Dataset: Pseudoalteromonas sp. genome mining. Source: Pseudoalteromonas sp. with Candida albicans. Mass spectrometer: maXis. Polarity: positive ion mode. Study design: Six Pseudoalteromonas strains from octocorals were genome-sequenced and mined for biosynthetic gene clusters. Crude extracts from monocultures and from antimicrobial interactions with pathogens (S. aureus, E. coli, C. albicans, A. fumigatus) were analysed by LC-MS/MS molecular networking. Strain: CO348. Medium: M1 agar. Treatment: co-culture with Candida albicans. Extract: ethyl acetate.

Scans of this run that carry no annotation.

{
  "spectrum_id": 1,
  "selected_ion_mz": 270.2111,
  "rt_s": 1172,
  "peaks": [[98.0564, 10], [107.0955, 6], [112.0753, 11], [126.0937, 10], [140.1046, 37], [166.1392, 6], [167.1180, 13], [168.0990, 53], [169.0836, 5], [179.1183, 6], [192.9778, 6], [193.1265, 5], [207.1146, 5], [207.1449, 25], [225.1578, 100], [226.1450, 22], [227.1701, 5], [268.1671, 5]]
}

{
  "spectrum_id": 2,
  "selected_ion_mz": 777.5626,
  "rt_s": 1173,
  "peaks": [[225.0414, 21], [238.9666, 77], [252.9818, 56], [254.9599, 60], [256.9764, 100], [257.9778, 41], [258.9731, 22], [268.9773, 27], [270.9928, 42], [271.9917, 23], [274.9879, 51], [275.9810, 21], [355.0732, 20], [507.2434, 32], [509.2647, 44], [759.5631, 50], [760.5634, 50], [761.5657, 35]]
}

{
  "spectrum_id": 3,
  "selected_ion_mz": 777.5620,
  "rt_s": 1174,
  "peaks": [[197.0805, 36], [238.9687, 38], [240.9607, 22], [252.9814, 24], [253.9783, 11], [254.9633, 39], [256.9752, 100], [268.9767, 13], [270.9915, 55], [271.9902, 14], [274.9898, 32], [355.0719, 12], [356.0732, 11], [429.0858, 11], [491.2529, 12], [759.5585, 55], [760.5647, 27], [761.5671, 19]]
}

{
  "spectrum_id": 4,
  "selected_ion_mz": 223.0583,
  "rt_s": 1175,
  "peaks": [[107.0855, 13], [124.0707, 18], [140.1070, 22], [140.1265, 15], [149.0184, 15], [153.9534, 14], [169.0328, 19], [179.0964, 15], [190.9997, 59], [191.9994, 17], [192.9901, 17], [207.0304, 100], [208.0409, 36], [209.0139, 74], [209.9404, 13], [211.0167, 14], [221.1567, 20]]
}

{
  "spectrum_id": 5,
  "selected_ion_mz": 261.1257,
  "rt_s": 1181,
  "peaks": [[134.0670, 6], [135.0814, 6], [138.0866, 14], [148.1223, 8], [162.1028, 7], [166.0628, 7], [167.0705, 16], [173.1104, 5], [177.1332, 6], [186.1366, 8], [192.1124, 6], [205.1264, 6], [207.0316, 7], [233.1089, 6], [235.9899, 5], [245.1359, 8], [261.1275, 100]]
}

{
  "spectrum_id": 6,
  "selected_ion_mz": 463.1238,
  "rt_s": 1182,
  "peaks": [[193.0084, 11], [207.0320, 53], [209.0120, 16], [211.0160, 12], [223.0608, 84], [224.0584, 24], [225.0414, 97], [227.0225, 30], [266.9924, 12], [281.0486, 62], [282.0500, 16], [285.0049, 19], [286.0135, 9], [299.0592, 100], [300.0638, 33], [301.0573, 19], [355.0692, 21], [418.1877, 9]]
}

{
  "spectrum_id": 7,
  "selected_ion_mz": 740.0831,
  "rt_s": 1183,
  "peaks": [[107.0883, 16], [117.0891, 44], [133.0860, 26], [177.1132, 17], [185.0753, 18], [197.0788, 19], [200.0982, 27], [242.1336, 100], [319.2088, 16], [371.2409, 20], [380.2736, 21], [429.2928, 16], [447.2939, 16], [459.1259, 18], [505.3240, 21], [679.4557, 21], [691.5373, 17], [737.4998, 34]]
}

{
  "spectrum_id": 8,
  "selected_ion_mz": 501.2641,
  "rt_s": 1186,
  "peaks": [[112.0703, 4], [193.0188, 4], [205.0502, 6], [206.0377, 12], [211.0187, 5], [219.0587, 5], [222.1179, 4], [334.1044, 4], [335.1967, 4], [364.0805, 4], [384.2192, 4], [396.2104, 4], [459.2610, 11], [460.2861, 6], [461.2657, 5], [485.3158, 8], [499.2559, 28], [501.2706, 100]]
}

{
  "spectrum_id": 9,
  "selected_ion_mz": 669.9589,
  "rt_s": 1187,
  "peaks": [[115.1134, 18], [125.0926, 22], [146.0889, 21], [173.1494, 100], [185.1253, 20], [198.1359, 22], [252.1414, 18], [341.0250, 18], [429.2781, 19], [554.8718, 18], [621.4109, 20], [630.7151, 18], [647.5372, 27], [666.9423, 24], [667.4009, 21], [667.4526, 39], [667.6948, 38], [667.8051, 26]]
}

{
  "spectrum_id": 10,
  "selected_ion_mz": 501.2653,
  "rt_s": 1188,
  "peaks": [[148.0385, 5], [153.1011, 5], [222.1606, 5], [225.0834, 6], [241.0923, 5], [254.1000, 6], [301.1867, 8], [305.2499, 5], [332.2326, 7], [347.2515, 5], [457.2780, 5], [459.2581, 8], [459.3273, 5], [461.2741, 6], [486.3127, 6], [499.2538, 23], [499.2908, 9], [501.2721, 100]]
}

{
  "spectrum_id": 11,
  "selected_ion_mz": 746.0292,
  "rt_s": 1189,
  "peaks": [[117.0911, 91], [138.0938, 63], [157.1015, 74], [157.1180, 100], [206.1507, 68], [231.1303, 61], [233.1741, 91], [235.0647, 57], [247.8228, 63], [273.2030, 74], [314.2020, 69], [331.1674, 69], [342.2193, 63], [492.2888, 60], [614.3325, 55], [642.9562, 60], [742.5305, 60], [743.6029, 59]]
}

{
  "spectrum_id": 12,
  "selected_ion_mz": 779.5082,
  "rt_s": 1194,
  "peaks": [[149.0914, 7], [197.0777, 9], [223.0625, 12], [238.9682, 23], [254.9616, 18], [256.9754, 13], [257.9797, 7], [270.9902, 24], [271.9978, 7], [274.9798, 9], [343.2218, 7], [355.0710, 8], [491.2530, 6], [510.2796, 5], [759.5663, 7], [760.5685, 14], [762.5653, 7], [777.5085, 100]]
}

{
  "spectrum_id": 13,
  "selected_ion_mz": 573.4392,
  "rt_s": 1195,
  "peaks": [[131.0028, 15], [193.1269, 13], [211.0957, 14], [231.1313, 17], [268.0352, 22], [270.1797, 13], [283.2689, 13], [284.0436, 14], [285.0454, 20], [301.0359, 13], [319.2209, 100], [337.3419, 14], [374.2179, 13], [465.1993, 13], [497.2803, 13], [513.3642, 13], [537.3331, 21], [571.3967, 13]]
}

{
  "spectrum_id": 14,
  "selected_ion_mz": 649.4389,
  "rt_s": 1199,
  "peaks": [[124.9661, 41], [140.9677, 39], [158.9788, 28], [165.0921, 29], [210.1215, 32], [260.2011, 26], [266.1152, 28], [322.6942, 28], [449.3007, 26], [459.2911, 32], [593.3513, 26], [621.4144, 45], [646.4381, 40], [646.5841, 28], [647.3936, 27], [647.4342, 100], [647.5288, 49], [647.5981, 54]]
}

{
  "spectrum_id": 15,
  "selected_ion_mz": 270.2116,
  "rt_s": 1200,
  "peaks": [[98.0590, 8], [126.0919, 5], [139.1227, 3], [140.1027, 7], [141.0656, 2], [141.1140, 2], [149.0929, 4], [167.1137, 12], [168.0988, 27], [169.0833, 6], [207.1481, 17], [208.1508, 4], [211.0567, 3], [224.1262, 4], [225.1583, 100], [226.1431, 15], [226.1585, 14], [230.1407, 3]]
}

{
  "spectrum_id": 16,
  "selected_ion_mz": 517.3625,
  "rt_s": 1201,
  "peaks": [[99.0405, 2], [149.1287, 1], [156.0889, 1], [217.1528, 2], [231.0364, 2], [261.0612, 2], [263.1233, 2], [305.0617, 2], [355.2139, 2], [381.2875, 2], [471.2360, 3], [473.3431, 1], [476.9787, 2], [490.2999, 1], [499.2520, 11], [500.2701, 3], [515.3552, 6], [517.3685, 100]]
}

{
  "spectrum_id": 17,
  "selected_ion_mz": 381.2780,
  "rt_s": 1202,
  "peaks": [[101.0705, 10], [112.0725, 14], [126.0908, 33], [178.0841, 22], [180.1011, 20], [206.0817, 10], [211.1414, 13], [225.1621, 35], [233.1333, 12], [234.1107, 33], [236.1296, 16], [279.1717, 19], [291.1679, 87], [292.1670, 11], [322.2150, 10], [336.2287, 100], [337.2333, 24], [379.2149, 15]]
}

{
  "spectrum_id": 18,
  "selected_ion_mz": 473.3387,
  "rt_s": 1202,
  "peaks": [[162.9925, 2], [184.0884, 3], [195.1131, 2], [208.0558, 2], [211.0508, 3], [214.1411, 3], [223.1006, 3], [292.1483, 3], [297.1938, 2], [372.1599, 2], [416.2554, 2], [416.8463, 2], [426.2000, 2], [430.2253, 2], [432.3330, 2], [455.2420, 2], [471.3241, 12], [473.3419, 100]]
}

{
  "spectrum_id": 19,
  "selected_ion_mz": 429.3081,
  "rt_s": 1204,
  "peaks": [[107.0863, 29], [137.0018, 18], [151.0750, 17], [157.1197, 18], [163.0659, 17], [213.1052, 20], [217.0441, 20], [247.1277, 18], [257.1788, 19], [271.1750, 26], [298.1618, 47], [299.1657, 63], [310.1648, 22], [326.3886, 17], [382.2167, 20], [383.2329, 23], [426.2974, 22], [427.2960, 100]]
}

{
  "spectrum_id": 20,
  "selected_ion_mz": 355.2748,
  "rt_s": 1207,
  "peaks": [[97.0483, 6], [131.0054, 9], [137.1031, 6], [164.9935, 10], [167.0873, 8], [173.0656, 7], [180.1346, 8], [184.0977, 5], [211.1389, 5], [215.1197, 6], [222.0884, 7], [230.1405, 12], [275.0700, 6], [276.3475, 7], [310.2112, 12], [312.1993, 8], [355.2798, 100]]
}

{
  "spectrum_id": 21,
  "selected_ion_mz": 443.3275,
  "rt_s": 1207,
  "peaks": [[123.1147, 25], [132.9835, 28], [135.0067, 30], [140.0656, 27], [145.0190, 24], [147.0624, 26], [149.0796, 27], [169.0974, 25], [190.0915, 23], [228.1403, 23], [272.2094, 26], [287.2686, 23], [298.1588, 29], [312.1772, 100], [313.1823, 31], [396.2521, 33], [419.2779, 23], [441.3070, 44]]
}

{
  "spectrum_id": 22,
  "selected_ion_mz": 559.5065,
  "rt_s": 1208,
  "peaks": [[131.0068, 36], [139.0795, 50], [161.1355, 50], [182.9841, 37], [188.0417, 55], [204.9855, 40], [216.9285, 100], [251.0300, 68], [296.1412, 37], [329.0273, 34], [354.8899, 36], [355.0609, 45], [357.0816, 38], [495.2255, 36], [515.3553, 40], [521.2586, 35], [522.2103, 41], [557.3679, 50]]
}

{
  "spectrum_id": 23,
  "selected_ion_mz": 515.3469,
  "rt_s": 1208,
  "peaks": [[131.0040, 60], [132.9826, 36], [159.0772, 31], [175.0274, 56], [176.0724, 30], [196.1968, 38], [243.1688, 47], [251.0312, 73], [269.1020, 34], [273.1313, 30], [319.1147, 33], [331.0566, 36], [331.2224, 35], [446.2057, 38], [451.2440, 36], [469.2974, 34], [471.2614, 31], [499.2593, 100]]
}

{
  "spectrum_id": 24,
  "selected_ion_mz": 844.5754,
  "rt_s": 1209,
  "peaks": [[98.0649, 5], [115.0749, 4], [117.0861, 4], [153.0973, 5], [175.1279, 6], [186.1265, 11], [196.8649, 6], [215.1435, 6], [233.1765, 6], [255.1524, 4], [317.2110, 5], [629.5013, 4], [645.9335, 5], [679.4542, 5], [735.7422, 4], [796.1921, 5], [842.5408, 5], [844.5848, 100]]
}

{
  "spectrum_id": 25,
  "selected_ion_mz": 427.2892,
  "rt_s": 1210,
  "peaks": [[167.1053, 34], [168.0910, 19], [173.0781, 22], [175.0357, 22], [176.0590, 21], [184.9816, 23], [269.1021, 19], [270.1808, 21], [280.1108, 24], [298.1651, 33], [299.1644, 32], [310.3046, 21], [311.2639, 24], [382.2300, 100], [384.1488, 20], [409.2860, 27], [410.2874, 19], [425.3047, 30]]
}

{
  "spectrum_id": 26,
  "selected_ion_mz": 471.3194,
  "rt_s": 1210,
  "peaks": [[200.9439, 4], [216.8271, 4], [217.0941, 5], [239.0093, 5], [285.0004, 4], [301.2189, 4], [315.1217, 4], [343.2381, 4], [380.1750, 4], [420.1753, 4], [424.3359, 5], [429.3150, 5], [431.3354, 4], [469.1899, 7], [469.2340, 5], [469.4796, 5], [471.3262, 100]]
}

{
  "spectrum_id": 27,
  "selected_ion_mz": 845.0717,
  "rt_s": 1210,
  "peaks": [[157.1243, 8], [175.1347, 10], [176.1271, 5], [200.1153, 6], [206.1367, 5], [210.0869, 6], [215.1400, 6], [225.1134, 6], [226.9458, 13], [266.9900, 5], [447.2980, 5], [525.3479, 6], [777.5283, 6], [823.5542, 9], [842.7535, 6], [843.2051, 7], [843.5065, 9], [845.0836, 100]]
}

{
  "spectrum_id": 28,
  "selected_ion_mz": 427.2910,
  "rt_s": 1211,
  "peaks": [[111.0782, 33], [118.0792, 28], [125.0967, 38], [137.0105, 38], [153.0651, 27], [159.1140, 26], [164.1438, 28], [168.1062, 24], [169.0993, 28], [173.0899, 31], [175.0340, 23], [185.1177, 26], [234.0815, 25], [270.1661, 27], [298.1653, 100], [382.2457, 41], [425.2144, 81], [425.2832, 54]]
}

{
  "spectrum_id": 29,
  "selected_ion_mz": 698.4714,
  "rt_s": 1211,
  "peaks": [[117.0893, 39], [173.1536, 43], [218.9172, 49], [226.9515, 100], [243.1502, 32], [251.0350, 59], [268.9955, 31], [409.2596, 58], [409.7579, 32], [437.1713, 36], [438.3083, 50], [440.9653, 34], [675.4529, 38], [678.4575, 39], [678.6854, 31], [694.7137, 35], [696.0647, 41], [696.4355, 32]]
}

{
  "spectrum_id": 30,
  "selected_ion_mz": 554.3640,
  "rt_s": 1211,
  "peaks": [[139.0770, 8], [158.9626, 13], [167.0634, 7], [175.0284, 7], [207.0254, 10], [216.9177, 39], [226.9500, 33], [259.0525, 7], [290.9412, 9], [352.8853, 10], [355.0597, 10], [356.0670, 16], [357.0726, 7], [359.2191, 6], [551.6159, 15], [552.3563, 9], [552.4616, 13], [554.3713, 100]]
}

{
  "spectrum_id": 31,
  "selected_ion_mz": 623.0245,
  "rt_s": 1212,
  "peaks": [[121.9961, 14], [158.9683, 20], [216.9209, 14], [226.9499, 54], [251.0323, 12], [291.9373, 13], [331.9496, 16], [393.9748, 18], [413.9764, 13], [415.9703, 12], [455.9869, 18], [475.9859, 23], [477.9889, 45], [540.0057, 100], [541.0102, 13], [558.0112, 32], [621.4202, 19], [623.0326, 100]]
}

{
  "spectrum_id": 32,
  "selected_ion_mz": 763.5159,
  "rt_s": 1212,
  "peaks": [[117.0963, 9], [147.0017, 7], [216.9246, 17], [226.9471, 36], [257.0773, 8], [295.9732, 7], [313.1918, 8], [420.8759, 7], [437.1928, 7], [466.2842, 7], [559.5024, 7], [674.4938, 8], [733.7588, 7], [757.6436, 8], [760.1753, 11], [760.4975, 8], [761.0903, 8], [763.5224, 100]]
}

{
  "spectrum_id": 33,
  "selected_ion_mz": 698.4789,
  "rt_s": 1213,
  "peaks": [[102.0648, 3], [131.0047, 4], [174.1553, 3], [226.9496, 16], [251.0334, 4], [311.0086, 3], [400.2751, 3], [439.2980, 3], [630.4039, 3], [652.4563, 3], [678.1787, 4], [694.5076, 4], [695.4812, 6], [695.6003, 3], [695.9500, 5], [696.7246, 4], [696.7715, 4], [698.4850, 100]]
}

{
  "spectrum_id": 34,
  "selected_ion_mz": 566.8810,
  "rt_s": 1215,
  "peaks": [[158.9605, 71], [217.1056, 5], [226.9489, 100], [226.9940, 5], [239.0207, 5], [251.0312, 8], [262.1571, 5], [282.2823, 6], [291.1151, 4], [294.9387, 4], [310.3070, 14], [311.3130, 4], [317.2161, 4], [362.9300, 7], [518.3424, 5], [563.3665, 5], [565.0226, 5], [565.3489, 4]]
}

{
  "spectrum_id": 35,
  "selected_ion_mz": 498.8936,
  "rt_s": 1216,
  "peaks": [[102.0518, 6], [135.9706, 9], [158.9617, 100], [159.9641, 8], [189.1067, 6], [226.9482, 77], [235.0970, 6], [243.1227, 6], [283.2787, 6], [320.2195, 7], [335.1915, 8], [433.2559, 16], [434.2446, 8], [437.2062, 9], [438.2288, 7], [458.2735, 6], [496.2969, 10], [497.3533, 9]]
}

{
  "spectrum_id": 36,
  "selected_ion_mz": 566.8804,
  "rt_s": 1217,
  "peaks": [[145.1020, 3], [158.9606, 42], [159.9604, 6], [177.0128, 3], [226.9488, 100], [227.9525, 9], [227.9962, 4], [228.9534, 4], [233.0186, 3], [233.1867, 3], [282.2787, 10], [298.9697, 3], [299.3051, 5], [302.9547, 3], [310.3082, 16], [327.3429, 5], [362.9230, 4], [565.3475, 5]]
}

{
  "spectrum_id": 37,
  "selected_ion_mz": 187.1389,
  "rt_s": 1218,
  "peaks": [[96.0787, 7], [98.0588, 15], [100.0732, 7], [103.1189, 7], [104.1321, 7], [114.0529, 14], [114.0754, 6], [126.0906, 27], [127.0993, 6], [140.0756, 7], [142.0820, 100], [143.0953, 5], [147.0898, 5], [148.0883, 7], [148.1089, 5], [159.0903, 6]]
}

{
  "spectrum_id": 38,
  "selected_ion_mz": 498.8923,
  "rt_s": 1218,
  "peaks": [[158.9617, 81], [188.1078, 5], [193.0120, 5], [201.0896, 5], [207.0677, 5], [226.9485, 100], [227.9488, 4], [290.9626, 6], [293.1957, 6], [327.0862, 4], [379.2800, 4], [433.2455, 4], [437.2180, 5], [451.2627, 4], [452.2824, 4], [453.2638, 4], [496.3205, 5], [496.4263, 5]]
}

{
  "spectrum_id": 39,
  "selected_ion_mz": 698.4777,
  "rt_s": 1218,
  "peaks": [[173.1472, 2], [200.9493, 2], [216.9186, 3], [218.9151, 3], [226.9484, 16], [300.9678, 2], [362.9275, 5], [427.3046, 2], [430.9125, 4], [548.4050, 2], [562.9806, 2], [678.4469, 4], [678.6999, 3], [678.9418, 2], [679.4659, 2], [686.6583, 3], [695.4804, 3], [698.4847, 100]]
}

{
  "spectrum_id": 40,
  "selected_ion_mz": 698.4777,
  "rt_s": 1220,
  "peaks": [[115.1056, 2], [158.9657, 3], [173.1513, 9], [175.1255, 2], [218.9176, 2], [226.9497, 28], [232.8923, 4], [255.1491, 3], [329.1982, 3], [354.8930, 3], [362.9243, 5], [363.0045, 2], [371.2337, 3], [429.2807, 2], [430.9145, 7], [487.3258, 2], [694.7232, 3], [698.4863, 100]]
}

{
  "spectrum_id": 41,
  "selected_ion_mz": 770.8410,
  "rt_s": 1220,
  "peaks": [[157.1024, 2], [158.9632, 12], [226.9494, 100], [227.9527, 3], [230.9642, 2], [242.9267, 2], [294.9447, 6], [311.2029, 2], [313.1647, 2], [362.9206, 24], [363.9297, 3], [375.0662, 2], [430.9093, 10], [447.2847, 3], [722.8350, 2], [767.4966, 3], [768.0334, 3], [770.8352, 2]]
}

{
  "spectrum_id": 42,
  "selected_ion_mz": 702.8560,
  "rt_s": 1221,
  "peaks": [[158.9630, 20], [216.9202, 3], [226.9477, 100], [227.9550, 2], [228.9495, 3], [294.9375, 5], [300.9677, 2], [342.2266, 3], [362.9237, 10], [430.9201, 9], [679.4595, 3], [698.9973, 9], [699.4894, 19], [699.9971, 9], [700.3686, 3], [700.4653, 3], [700.4948, 3], [700.7303, 3]]
}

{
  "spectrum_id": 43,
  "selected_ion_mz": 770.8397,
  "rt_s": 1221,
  "peaks": [[147.0067, 3], [158.9587, 8], [197.0736, 6], [207.0706, 3], [216.9179, 4], [226.9500, 100], [227.9554, 5], [228.9530, 4], [233.1766, 6], [251.0270, 4], [283.1699, 3], [294.9343, 6], [362.9278, 15], [418.9856, 3], [430.9132, 15], [470.3451, 3], [767.7525, 4], [768.0246, 3]]
}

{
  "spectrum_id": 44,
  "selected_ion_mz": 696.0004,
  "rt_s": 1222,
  "peaks": [[117.0896, 9], [158.9614, 21], [173.1531, 42], [185.1373, 8], [214.1558, 7], [216.9198, 29], [218.9191, 13], [226.9496, 100], [294.9380, 7], [313.1938, 8], [352.8922, 29], [354.8868, 12], [362.2150, 7], [420.8922, 9], [422.8807, 9], [438.2884, 7], [621.4075, 8], [693.1340, 16]]
}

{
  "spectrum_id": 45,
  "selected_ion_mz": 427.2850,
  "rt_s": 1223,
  "peaks": [[103.1233, 10], [107.0837, 15], [167.1045, 21], [185.1095, 9], [195.0976, 12], [238.1402, 15], [270.1706, 12], [280.1504, 27], [298.1625, 100], [299.1669, 14], [325.1880, 8], [364.2122, 8], [381.2841, 8], [382.2316, 74], [382.2701, 28], [383.2390, 28], [409.2773, 22], [410.2822, 10]]
}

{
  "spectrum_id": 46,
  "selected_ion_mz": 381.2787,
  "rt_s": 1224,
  "peaks": [[112.0752, 15], [126.0880, 17], [157.1299, 6], [180.0993, 14], [206.1175, 7], [225.1580, 14], [234.1103, 29], [236.1257, 18], [263.1372, 11], [263.1695, 8], [279.1699, 14], [291.1690, 69], [292.1736, 14], [293.1809, 10], [320.1914, 11], [322.2144, 7], [336.2272, 100], [337.2285, 11]]
}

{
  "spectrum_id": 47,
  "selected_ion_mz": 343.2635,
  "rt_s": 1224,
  "peaks": [[136.0744, 98], [152.0674, 8], [154.0790, 9], [168.0988, 80], [178.0832, 19], [181.1311, 14], [196.0940, 31], [209.1249, 11], [235.1422, 30], [237.1582, 53], [238.1600, 10], [253.1523, 26], [280.1992, 100], [281.2016, 14], [282.2157, 30], [325.2567, 42], [326.2625, 16], [343.2646, 21]]
}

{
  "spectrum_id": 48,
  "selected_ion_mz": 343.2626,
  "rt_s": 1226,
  "peaks": [[111.0549, 9], [136.0728, 88], [137.0781, 16], [154.0870, 8], [168.0994, 100], [178.0833, 18], [180.0947, 9], [181.1309, 13], [196.0933, 29], [209.1311, 11], [235.1428, 24], [237.1600, 48], [253.1552, 29], [280.2011, 27], [281.2014, 16], [282.2176, 17], [325.2605, 36], [326.2605, 9]]
}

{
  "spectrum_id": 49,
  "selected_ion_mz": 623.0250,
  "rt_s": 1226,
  "peaks": [[289.9443, 6], [292.9208, 6], [331.9535, 11], [333.9415, 7], [351.9585, 9], [353.9573, 12], [373.9632, 10], [393.9712, 19], [395.9556, 9], [413.9754, 12], [415.9799, 15], [455.9835, 19], [476.0007, 15], [477.9879, 35], [540.0063, 89], [541.0024, 15], [558.0128, 28], [623.0328, 100]]
}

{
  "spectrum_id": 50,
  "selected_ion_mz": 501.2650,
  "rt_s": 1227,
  "peaks": [[99.0667, 5], [102.0928, 5], [140.9971, 6], [197.0222, 7], [202.9158, 5], [206.0399, 7], [207.0568, 4], [207.1770, 5], [208.0903, 7], [254.9733, 5], [307.0621, 5], [310.3058, 5], [335.2532, 5], [385.1966, 5], [438.2249, 6], [499.2552, 16], [499.6760, 7], [501.2716, 100]]
}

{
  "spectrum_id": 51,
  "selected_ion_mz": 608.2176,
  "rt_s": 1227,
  "peaks": [[356.1151, 14], [384.1073, 37], [386.0980, 17], [388.1135, 19], [429.1628, 13], [438.1441, 20], [466.1581, 16], [521.1941, 32], [539.2181, 20], [541.1909, 19], [549.1878, 57], [550.1926, 26], [551.1899, 27], [567.1994, 100], [568.2019, 43], [569.1970, 51], [585.2120, 55], [587.2061, 24]]
}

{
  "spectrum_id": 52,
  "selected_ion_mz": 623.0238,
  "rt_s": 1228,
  "peaks": [[274.9311, 6], [289.9386, 7], [290.9295, 6], [331.9535, 13], [351.9545, 7], [353.9478, 5], [373.9730, 5], [393.9688, 23], [413.9744, 17], [415.9722, 13], [455.9839, 15], [457.9771, 9], [475.9894, 23], [477.9911, 33], [540.0056, 96], [541.0128, 6], [558.0205, 26], [623.0325, 100]]
}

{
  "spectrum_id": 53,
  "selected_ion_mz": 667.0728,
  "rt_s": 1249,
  "peaks": [[173.0133, 1], [206.9777, 2], [210.9211, 2], [405.0167, 1], [455.9837, 1], [472.3788, 2], [474.2230, 2], [475.9855, 2], [476.8959, 1], [477.9874, 6], [512.7292, 2], [540.0085, 15], [542.0031, 2], [555.6870, 1], [558.0168, 3], [622.0297, 100], [623.0319, 13], [624.0272, 4]]
}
